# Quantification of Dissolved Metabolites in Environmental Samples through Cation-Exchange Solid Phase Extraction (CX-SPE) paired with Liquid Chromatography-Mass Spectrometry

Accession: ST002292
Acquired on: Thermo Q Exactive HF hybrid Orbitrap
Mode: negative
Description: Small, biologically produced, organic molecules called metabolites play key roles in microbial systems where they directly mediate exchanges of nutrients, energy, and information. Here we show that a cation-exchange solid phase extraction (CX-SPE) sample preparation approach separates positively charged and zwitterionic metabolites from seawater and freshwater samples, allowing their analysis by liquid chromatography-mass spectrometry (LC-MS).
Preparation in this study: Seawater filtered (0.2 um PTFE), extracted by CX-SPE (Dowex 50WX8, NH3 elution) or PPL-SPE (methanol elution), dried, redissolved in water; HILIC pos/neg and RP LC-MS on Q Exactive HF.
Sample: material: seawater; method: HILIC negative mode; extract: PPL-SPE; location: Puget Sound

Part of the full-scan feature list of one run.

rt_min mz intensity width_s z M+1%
8.18 160.842 2.8e5 20 - -
8.18 158.844 1.8e5 19 - -
8.18 299.686 1.5e5 26 - -
8.18 269.961 1.1e5 25 - -
8.18 118.910 7.4e4 23 - -
8.18 134.972 6.1e4 31 - -
8.20 80.929 1.2e5 19 - -
8.20 157.011 6.0e4 41 - -
8.23 80.877 9.4e4 17 - -
8.24 171.847 5.3e4 18 - -
8.26 137.035 3.4e5 4 - -
8.26 65.997 3.4e5 19 - -
8.26 238.994 3.4e5 9 - -
8.26 100.985 3.3e5 101 - -
8.26 116.024 3.3e5 4 - -
8.26 203.093 3.3e5 6 - -
8.26 255.100 3.2e5 10 - -
8.26 176.082 3.1e5 7 - -
8.26 165.077 3.1e5 5 - -
8.26 156.056 3.0e5 5 - -
8.26 111.019 3.0e5 4 - -
8.26 188.057 3.0e5 6 - -
8.26 96.056 3.0e5 4 - -
8.26 89.013 2.9e5 7 - -
8.26 193.073 2.8e5 7 - -
8.26 139.050 2.8e5 8 - -
8.26 117.019 2.7e5 4 - -
8.26 67.029 2.7e5 4 - -
8.26 250.037 2.7e5 194 - -
8.26 127.050 2.7e5 5 - -
8.26 211.074 2.7e5 14 - -
8.26 88.003 2.7e5 5 - -
8.26 191.057 2.6e5 5 - -
8.26 227.068 2.6e5 6 - -
8.26 112.040 2.6e5 5 - -
8.26 94.029 2.6e5 5 - -
8.26 164.082 2.5e5 5 - -
8.26 69.008 2.5e5 6 - -
8.26 162.078 2.5e5 10 - -
8.26 140.046 2.5e5 6 - -
8.26 152.046 2.5e5 8 - -
8.26 205.073 2.5e5 11 - -
8.26 164.046 2.5e5 8 - -
8.26 215.093 2.4e5 7 - -
8.26 80.011 2.3e5 124 - -
8.26 114.019 2.2e5 16 - -
8.26 113.035 2.2e5 4 - -
8.26 217.073 2.2e5 7 - -
8.26 249.970 2.2e5 9 - -
8.26 102.055 2.1e5 54 - -
8.26 167.053 2.1e5 11 - -
8.26 110.024 2.1e5 4 - -
8.26 98.035 2.0e5 7 - -
8.26 96.008 1.9e5 5 - -
8.26 126.904 1.8e5 5 - -
8.26 199.062 1.8e5 5 - -
8.26 155.035 1.8e5 7 - -
8.26 123.019 1.8e5 5 - -
8.26 128.034 1.7e5 4 - -
8.26 135.030 1.7e5 5 - -
8.26 220.767 1.7e5 11 - -
8.26 176.057 1.6e5 9 - -
8.26 115.029 1.6e5 12 - -
8.26 99.055 1.5e5 13 - -
8.26 95.060 1.5e5 12 - -
8.26 215.068 1.5e5 5 - -
8.26 85.040 1.4e5 14 - -
8.26 194.940 1.4e5 6 - -
8.26 240.089 1.3e5 8 - -
8.26 119.035 1.2e5 12 - -
8.26 100.003 1.2e5 8 - -
8.26 226.761 1.0e5 7 - -
8.26 390.822 1.0e5 23 - -
8.26 101.035 1.0e5 11 - -
8.26 165.041 9.2e4 20 - -
8.26 184.108 8.6e4 5 - -
8.26 164.034 8.5e4 9 - -
8.26 293.176 7.9e4 7 - -
8.26 178.054 7.1e4 38 - -
8.27 392.820 1.4e5 8 - -
8.29 253.884 1.4e5 35 - -
8.30 168.058 1.4e5 155 - -
8.32 201.078 3.4e5 6 - -
8.32 173.046 3.3e5 5 - -
8.32 161.046 3.3e5 5 - -
8.32 210.078 3.2e5 5 - -
8.32 174.078 3.1e5 6 - -
8.32 224.763 3.0e5 12 - -
8.32 243.100 3.0e5 13 - -
8.32 135.055 2.8e5 5 - -
8.32 146.035 2.5e5 5 - -
8.32 174.067 2.4e5 6 - -
8.32 161.083 2.1e5 5 - -
8.32 79.956 2.1e5 11 - -
8.32 156.056 1.9e5 6 - -
8.32 143.035 1.8e5 10 - -
8.32 169.052 1.8e5 5 - -
8.32 191.057 1.8e5 6 - -
8.32 127.050 1.6e5 7 - -
8.32 193.073 1.6e5 5 - -
8.32 269.103 8.3e4 7 - -
8.32 170.072 6.5e4 7 - -
8.32 97.003 5.8e4 7 - -
8.32 99.044 5.4e4 23 - -
8.32 229.063 5.0e4 6 - -
8.34 256.879 1.1e5 34 - -
8.34 334.857 7.8e4 16 - -
8.34 410.837 6.9e4 15 - -
8.35 61.998 8.0e4 14 - -
8.35 153.030 5.5e4 19 - -
8.37 312.851 6.5e4 7 - -
8.37 408.839 6.0e4 12 - -
8.37 259.732 6.0e4 20 - -
8.37 314.849 5.1e4 9 - -
8.38 227.065 5.5e4 32 - -
8.41 201.113 1.5e5 9 - -
8.41 100.052 6.5e4 10 - -
8.41 257.734 6.3e4 17 - -
8.43 206.163 5.3e4 58 - -
8.43 296.127 4.5e4 10 - -
8.44 229.063 4.4e4 20 - -
8.46 61.027 8.3e4 37 - -
8.46 188.939 4.9e4 21 - -
8.49 122.035 2.3e5 11 - -
8.49 178.815 7.4e4 15 - -
8.49 176.817 6.0e4 16 - -
8.49 366.036 5.9e4 7 - -
8.49 163.098 4.5e4 9 - -
8.51 166.957 6.2e4 29 - -
8.52 167.053 1.5e5 23 - -
8.52 166.014 4.7e4 22 - -
8.54 61.017 2.4e5 6 - -
8.54 61.018 1.8e5 5 - -
8.54 61.115 9.8e4 9 - -
8.54 211.912 8.7e4 6 - -
8.54 176.046 5.9e4 14 - -
8.54 162.959 5.3e4 23 - -
8.54 94.931 5.1e4 9 - -
8.54 212.235 4.9e4 14 - -
8.54 116.959 4.3e4 32 - -
8.55 235.954 1.2e5 23 - -
8.55 134.972 6.7e4 16 - -
8.55 212.133 6.5e4 12 - -
8.55 197.063 5.3e4 9 - -
8.55 184.109 4.9e4 24 - -
8.57 79.956 2.0e5 23 - -
8.57 95.984 4.9e4 13 - -
8.57 297.154 4.8e4 23 - -
8.57 146.965 4.3e4 13 - -
8.58 122.035 2.8e5 7 - -
8.58 180.812 5.1e4 10 - -
8.58 240.101 5.1e4 8 - -
8.58 155.045 4.8e4 24 - -
8.58 257.116 4.3e4 20 - -
8.60 337.906 1.2e5 27 - -
8.62 173.957 2.6e5 18 - -
8.62 174.954 2.0e5 18 - -
8.62 355.098 9.2e4 23 - -
8.62 313.931 8.2e4 14 - -
8.62 61.998 7.3e4 6 - -
8.62 320.841 5.1e4 9 - -
8.63 139.006 3.5e5 78 - -
8.63 194.906 7.4e4 10 - -
8.63 156.943 7.3e4 20 - -
8.65 122.967 1.8e5 82 - -
8.65 155.946 1.1e5 20 - -
8.65 322.839 9.5e4 10 - -
8.65 310.902 8.3e4 20 - -
8.65 299.114 4.7e4 19 - -
8.65 136.936 4.5e4 22 - -
8.66 324.837 5.1e4 8 - -
8.66 164.035 5.0e4 61 - -
8.66 162.030 4.4e4 10 - -
8.68 134.071 1.2e5 6 - -
8.68 228.070 4.8e4 42 - -
8.70 179.057 1.4e5 18 - -
8.70 164.046 8.2e4 9 - -
8.70 192.089 6.9e4 5 - -
8.70 205.073 6.3e4 35 - -
8.70 61.027 6.3e4 32 - -
8.70 180.077 5.6e4 19 - -
8.70 126.066 5.3e4 9 - -
8.70 147.019 4.9e4 24 - -
8.70 378.146 4.6e4 32 - -
8.70 215.105 4.5e4 7 - -
8.71 167.053 1.3e5 23 - -
8.71 61.115 1.3e5 14 - -
8.71 93.044 5.6e4 11 - -
8.71 94.040 5.3e4 10 - -
8.71 181.051 5.0e4 7 - -
8.71 68.024 4.4e4 8 - -
8.73 96.984 2.4e5 223 - -
8.73 210.059 2.0e5 18 1 22
8.73 61.018 1.2e5 10 - -
8.73 63.999 7.4e4 413 - -
8.73 135.019 5.6e4 29 - -
8.73 267.100 4.9e4 8 - -
8.73 232.084 4.7e4 8 - -
8.73 258.921 4.6e4 19 - -
8.73 172.070 4.4e4 15 - -
